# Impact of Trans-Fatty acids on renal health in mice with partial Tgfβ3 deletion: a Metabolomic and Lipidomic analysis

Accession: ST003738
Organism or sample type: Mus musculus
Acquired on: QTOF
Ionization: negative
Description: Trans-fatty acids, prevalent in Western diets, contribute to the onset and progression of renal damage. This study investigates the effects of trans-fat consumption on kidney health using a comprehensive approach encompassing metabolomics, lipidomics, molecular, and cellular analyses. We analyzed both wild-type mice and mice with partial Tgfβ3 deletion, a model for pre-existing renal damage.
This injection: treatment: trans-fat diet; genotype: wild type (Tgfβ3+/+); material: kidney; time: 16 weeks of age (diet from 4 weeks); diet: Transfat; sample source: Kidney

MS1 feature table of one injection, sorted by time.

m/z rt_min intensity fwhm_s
1036.543 16.23 9.7e2 31
781.953 16.23 9.3e2 139
793.598 16.25 3.0e3 6
806.426 16.25 9.8e2 10
904.580 16.26 1.4e3 7
774.397 16.26 1.1e3 18
751.474 16.26 1.1e3 11
939.595 16.26 1.0e3 16
1036.473 16.26 9.9e2 27
92.926 16.26 9.7e2 11
753.474 16.28 2.1e3 23
782.425 16.28 1.5e3 19
777.475 16.28 1.3e3 17
920.554 16.28 1.1e3 54
796.398 16.28 9.5e2 14
871.609 16.30 3.1e3 24
727.474 16.30 1.5e3 20
927.572 16.30 1.4e3 40
826.640 16.31 2.6e3 15
1152.761 16.31 2.0e3 13
134.865 16.31 9.5e2 42
772.398 16.33 2.0e3 22
762.369 16.33 9.6e2 17
1173.758 16.35 9.6e2 7
905.505 16.36 1.5e3 22
987.460 16.36 1.2e3 23
1056.451 16.36 9.0e2 10
1042.670 16.38 2.0e3 18
1046.495 16.38 1.2e3 29
908.515 16.38 1.0e3 15
1030.461 16.38 8.8e2 31
920.472 16.40 3.1e3 16
919.466 16.40 2.7e3 17
988.461 16.40 1.7e3 19
787.589 16.40 1.6e3 16
942.560 16.40 1.3e3 42
225.007 16.40 1.2e3 10
936.529 16.40 1.1e3 48
924.494 16.40 9.2e2 29
873.572 16.40 9.0e2 25
